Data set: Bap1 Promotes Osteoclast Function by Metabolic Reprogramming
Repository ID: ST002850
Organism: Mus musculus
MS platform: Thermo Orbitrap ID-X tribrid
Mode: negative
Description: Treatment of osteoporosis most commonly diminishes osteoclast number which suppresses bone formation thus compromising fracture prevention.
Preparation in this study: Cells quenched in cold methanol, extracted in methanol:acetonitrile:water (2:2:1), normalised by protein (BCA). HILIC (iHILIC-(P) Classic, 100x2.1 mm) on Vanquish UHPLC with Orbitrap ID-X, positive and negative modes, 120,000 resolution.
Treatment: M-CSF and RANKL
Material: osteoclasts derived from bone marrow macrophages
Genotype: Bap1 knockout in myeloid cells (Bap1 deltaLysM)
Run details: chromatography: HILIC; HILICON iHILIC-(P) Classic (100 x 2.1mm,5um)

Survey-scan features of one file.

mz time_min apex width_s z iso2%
438.849 12.75 2.0e3 56 - -
96.046 12.75 1.2e3 77 - -
112.052 12.78 2.2e4 15 - -
121.041 12.81 1.7e4 6 - -
115.051 12.81 1.2e4 27 - -
95.980 12.81 8.0e3 8 - -
92.022 12.81 6.8e3 110 - -
82.030 12.81 6.5e3 54 - -
114.936 12.81 5.2e3 15 - -
78.959 12.81 3.7e3 31 - -
87.004 12.81 2.0e3 102 - -
163.061 12.81 1.3e3 46 - -
101.024 12.85 1.6e4 13 - -
96.970 12.85 1.5e4 21 - -
258.913 12.85 1.1e4 104 - -
112.052 12.88 2.4e4 14 - -
116.928 12.91 1.2e4 44 - -
80.965 12.91 8.2e3 10 - -
145.052 12.91 1.2e3 100 - -
82.041 12.94 1.1e4 12 - -
154.942 12.94 1.2e3 42 - -
121.041 12.97 1.7e4 17 - -
130.041 12.97 3.1e3 70 - -
213.113 12.97 1.3e3 97 - -
158.036 12.97 1.3e3 121 - -
278.930 12.97 1.2e3 15 - -
91.040 13.01 1.4e4 12 - -
94.993 13.01 1.4e4 14 - -
116.072 13.01 1.1e4 17 - -
147.030 13.01 2.2e3 39 - -
121.052 13.01 1.2e3 27 - -
135.045 13.04 1.1e4 31 - -
614.812 13.04 1.4e3 56 - -
155.002 13.07 1.4e4 77 - -
174.952 13.07 2.1e3 52 - -
89.024 13.10 3.6e4 19 - -
87.009 13.10 1.6e4 10 - -
95.980 13.10 7.4e3 12 - -
173.496 13.10 4.3e3 19 - -
142.041 13.10 1.9e3 106 - -
117.036 13.10 1.3e3 50 - -
232.925 13.10 1.2e3 85 - -
152.072 13.10 1.2e3 64 - -
112.986 13.14 3.8e4 46 - -
83.025 13.14 3.6e4 39 - -
151.061 13.14 2.5e3 29 - -
140.986 13.14 1.3e3 54 - -
93.001 13.17 2.3e4 62 - -
112.052 13.17 2.1e4 31 - -
121.041 13.17 1.8e4 10 - -
114.936 13.17 4.2e3 14 - -
116.928 13.20 1.3e4 10 - -
156.951 13.20 1.6e3 29 - -
294.916 13.20 1.3e3 44 - -
95.062 13.20 1.3e3 114 - -
101.024 13.23 1.9e4 23 - -
97.041 13.23 1.0e4 27 - -
117.046 13.23 1.5e3 62 - -
109.029 13.23 1.4e3 126 - -
144.975 13.26 2.5e4 13 - -
134.047 13.26 1.9e4 79 - -
123.902 13.26 1.3e4 17 - -
91.030 13.26 1.2e4 17 - -
216.934 13.26 1.3e3 116 - -
121.041 13.30 2.0e4 15 - -
91.040 13.30 1.7e4 64 - -
96.977 13.30 5.3e3 46 - -
148.040 13.33 1.1e4 90 - -
133.052 13.33 1.9e3 48 - -
185.155 13.33 1.3e3 60 - -
306.077 13.33 1.3e3 76 - -
254.929 13.33 1.2e3 31 - -
112.986 13.36 3.8e4 21 - -
116.928 13.36 1.1e4 19 - -
171.031 13.36 1.2e3 66 - -
174.963 13.39 1.2e3 15 - -
114.936 13.42 4.0e3 17 - -
78.959 13.42 3.3e3 21 - -
156.951 13.42 1.4e3 21 - -
89.024 13.46 3.8e4 12 - -
86.025 13.46 5.7e3 86 - -
129.067 13.46 1.3e3 93 - -
131.071 13.46 1.2e3 77 - -
130.087 13.49 2.0e4 81 - -
87.009 13.49 1.6e4 21 - -
82.030 13.49 7.1e3 44 - -
93.019 13.49 4.5e3 52 - -
147.030 13.49 2.8e3 27 - -
165.041 13.49 1.2e3 72 - -
139.040 13.49 1.2e3 25 - -
636.793 13.52 1.3e3 64 - -
89.024 13.55 3.8e4 23 - -
83.025 13.55 3.6e4 12 - -
74.025 13.55 2.4e4 12 - -
144.975 13.55 2.4e4 97 - -
121.041 13.55 1.8e4 51 - -
155.002 13.55 1.3e4 13 - -
184.061 13.55 1.2e3 52 - -
96.970 13.59 1.4e4 25 - -
91.030 13.59 1.2e4 25 - -
116.072 13.59 1.0e4 21 - -
87.009 13.65 1.9e4 27 - -
127.897 13.65 3.0e3 64 - -
99.009 13.65 1.6e3 17 - -
98.036 13.65 1.2e3 92 - -
123.902 13.68 1.4e4 17 - -
156.942 13.68 1.3e3 19 - -
112.052 13.71 2.2e4 43 - -
135.045 13.71 1.1e4 27 - -
159.066 13.71 2.6e3 122 - -
123.045 13.71 1.2e3 21 - -
236.919 13.71 1.2e3 21 - -
112.986 13.75 3.8e4 14 - -
166.054 13.75 1.2e4 135 - -
114.936 13.75 5.0e3 27 - -
147.030 13.75 2.4e3 27 - -
116.929 13.78 1.2e4 10 - -
100.040 13.78 7.4e3 135 - -
173.496 13.78 4.3e3 21 - -
93.019 13.78 3.8e3 8 - -
129.019 13.78 3.1e3 178 - -
278.930 13.78 1.3e3 58 - -
91.040 13.81 1.6e4 31 - -
88.004 13.81 8.4e3 27 - -
95.025 13.81 6.4e3 162 - -
196.939 13.84 3.8e4 8 - -
155.002 13.84 1.4e4 12 - -
149.945 13.84 1.3e3 79 - -
88.040 13.88 2.4e4 16 - -
123.902 13.88 1.4e4 43 - -
115.051 13.88 1.3e4 12 - -
116.928 13.91 1.4e4 20 - -
118.918 13.91 1.8e3 20 - -
101.025 13.94 2.0e4 8 - -
130.087 13.94 1.7e4 23 - -
91.030 13.94 1.3e4 8 - -
97.041 13.94 1.1e4 25 - -
116.072 13.94 9.9e3 29 - -
96.977 13.94 5.3e3 23 - -
498.870 13.94 1.3e3 108 - -
96.970 13.98 1.6e4 27 - -
93.019 13.98 4.2e3 12 - -
151.061 13.98 2.9e3 56 - -
132.030 13.98 1.3e3 188 - -
230.914 13.98 1.2e3 43 - -
99.020 14.01 2.4e4 10 - -
115.051 14.01 1.3e4 17 - -
128.035 14.04 3.0e4 104 - -
78.959 14.04 3.1e3 21 - -
161.045 14.07 2.6e3 188 - -
91.024 14.07 2.5e3 12 - -
133.051 14.07 1.3e3 16 - -
174.963 14.07 1.3e3 16 - -
112.986 14.10 3.7e4 43 - -
130.087 14.10 1.7e4 33 - -
683.264 14.10 4.0e3 15 - -
256.918 14.14 2.7e3 78 - -
109.041 14.17 8.5e3 142 - -
276.911 14.17 1.3e3 89 - -
84.020 14.17 1.3e3 82 - -
117.030 14.17 1.2e3 47 - -
683.268 14.20 5.6e3 27 1 -
514.832 14.20 1.2e3 17 - -
173.118 14.23 1.3e3 99 - -
232.925 14.23 1.2e3 35 - -
116.928 14.27 1.6e4 45 - -
99.009 14.27 1.7e3 31 - -
96.970 14.30 1.3e4 29 - -
100.023 14.30 1.2e3 22 - -
91.040 14.33 1.9e4 16 - -
135.045 14.33 1.1e4 18 - -
97.041 14.33 1.0e4 31 - -
156.945 14.33 8.2e3 29 - -
594.808 14.33 1.6e3 37 - -
112.052 14.36 2.0e4 39 - -
151.061 14.36 3.3e3 12 - -
196.939 14.40 3.6e4 16 - -
155.002 14.40 1.4e4 14 - -
116.035 14.40 1.3e4 14 - -
124.040 14.40 9.8e3 190 - -
113.036 14.40 9.7e3 105 - -
156.950 14.43 1.6e3 45 - -
147.056 14.43 1.3e3 89 - -
396.861 14.46 2.1e3 109 - -
94.993 14.49 3.1e4 37 - -
121.041 14.49 1.8e4 24 - -
83.025 14.53 3.6e4 14 - -
100.986 14.53 2.7e4 12 - -
88.004 14.53 9.9e3 24 - -
111.020 14.53 9.0e3 18 - -
93.019 14.53 3.8e3 12 - -
75.009 14.59 2.9e4 25 - -
91.040 14.59 1.7e4 20 - -
82.041 14.59 9.8e3 12 - -
173.497 14.59 4.2e3 22 - -
78.959 14.59 2.8e3 12 - -
167.046 14.59 1.3e3 84 - -
122.988 14.63 1.7e3 16 - -
135.050 14.63 1.4e3 155 - -
196.939 14.66 3.6e4 12 - -
121.041 14.66 1.7e4 8 - -
135.045 14.66 1.3e4 37 - -
174.953 14.66 2.4e3 14 - -
133.052 14.66 1.7e3 41 - -
123.045 14.66 1.2e3 23 - -
109.041 14.69 9.3e3 20 - -
127.015 14.69 9.2e3 151 - -
199.957 14.69 1.2e3 22 - -
138.067 14.72 1.2e3 49 - -
126.905 14.76 1.1e4 119 - -
80.965 14.76 6.8e3 20 - -
147.020 14.76 1.5e3 24 - -
91.040 14.79 1.7e4 10 - -
148.040 14.82 1.2e4 90 - -
91.030 14.82 1.0e4 10 - -
86.025 14.82 7.2e3 82 - -
187.134 14.82 1.3e3 45 - -
155.002 14.85 1.2e4 8 - -
97.041 14.85 9.4e3 18 - -
96.977 14.85 4.5e3 16 - -
166.062 14.85 1.3e3 107 - -
312.823 14.85 1.2e3 62 - -
548.867 14.89 2.5e3 103 - -
78.959 14.89 2.5e3 17 - -
177.040 14.89 1.4e3 61 - -
216.934 14.89 1.2e3 31 - -
88.041 14.92 2.2e4 10 - -
109.041 14.92 1.0e4 19 - -
111.020 14.92 9.5e3 23 - -
92.025 14.92 7.0e3 148 1 -
114.936 14.92 2.8e3 27 - -
94.993 14.95 3.0e4 14 - -
91.030 14.95 1.1e4 12 - -
127.015 14.95 8.4e3 27 - -
93.019 14.95 4.1e3 14 - -
78.959 14.98 2.7e3 29 - -
91.040 15.02 1.5e4 21 - -
82.041 15.02 1.3e4 119 - -
97.041 15.02 1.1e4 18 - -
96.977 15.02 4.7e3 21 - -
148.061 15.02 2.2e3 27 - -
167.058 15.02 1.2e3 109 - -
196.939 15.05 3.3e4 8 - -
112.052 15.05 2.0e4 50 - -
124.040 15.05 1.0e4 23 - -
114.936 15.05 3.3e3 8 - -
93.009 15.15 3.2e4 60 - -
121.041 15.18 1.9e4 45 - -
91.040 15.18 1.9e4 31 - -
130.087 15.18 1.8e4 23 - -
116.035 15.18 1.4e4 31 1 -
115.051 15.18 1.3e4 37 - -
126.905 15.18 1.1e4 23 - -
113.036 15.18 1.1e4 39 - -
93.019 15.18 3.7e3 10 - -
412.872 15.18 1.3e3 119 - -
194.952 15.18 1.2e3 113 - -
298.928 15.18 1.2e3 103 - -
196.939 15.21 3.4e4 17 - -
96.970 15.21 1.4e4 23 - -
148.040 15.21 1.4e4 46 - -
82.041 15.21 1.4e4 33 - -
135.045 15.21 1.3e4 27 - -
109.041 15.21 9.4e3 29 - -
144.975 15.24 1.9e4 23 - -
80.965 15.24 9.5e3 39 - -
614.812 15.28 1.4e3 23 - -
91.030 15.34 1.2e4 25 - -
116.929 15.37 1.2e4 14 - -
82.030 15.37 8.3e3 121 - -
254.919 15.37 1.2e3 44 - -
96.977 15.40 4.9e3 10 - -
151.061 15.40 3.4e3 35 - -
196.939 15.44 3.3e4 23 - -
155.002 15.44 1.3e4 27 - -
96.970 15.44 1.2e4 12 - -
97.041 15.44 1.1e4 33 - -
93.019 15.44 4.4e3 13 - -
174.961 15.44 4.3e3 42 - -
174.962 15.44 3.1e3 13 - -
156.950 15.44 2.0e3 19 - -
96.970 15.56 1.3e4 19 - -
116.035 15.60 1.4e4 13 - -
165.041 15.60 1.2e3 21 - -
121.041 15.63 1.9e4 19 - -
232.925 15.63 1.2e3 60 - -
115.051 15.66 1.3e4 8 - -
129.030 15.66 5.5e3 190 - -
112.052 15.69 1.8e4 8 - -
116.928 15.72 1.2e4 37 - -
147.030 15.72 2.1e3 19 - -
116.072 15.76 1.1e4 73 1 -
91.024 15.76 1.4e3 10 - -
115.051 15.79 1.3e4 12 1 -
96.977 15.82 5.3e3 31 - -
179.057 15.82 1.2e3 23 - -
135.045 15.85 1.3e4 23 - -
128.046 15.85 1.3e3 33 - -
112.052 15.88 1.7e4 6 - -
96.970 15.88 1.4e4 19 - -
115.051 15.88 1.2e4 12 1 -
121.041 15.92 1.7e4 8 - -
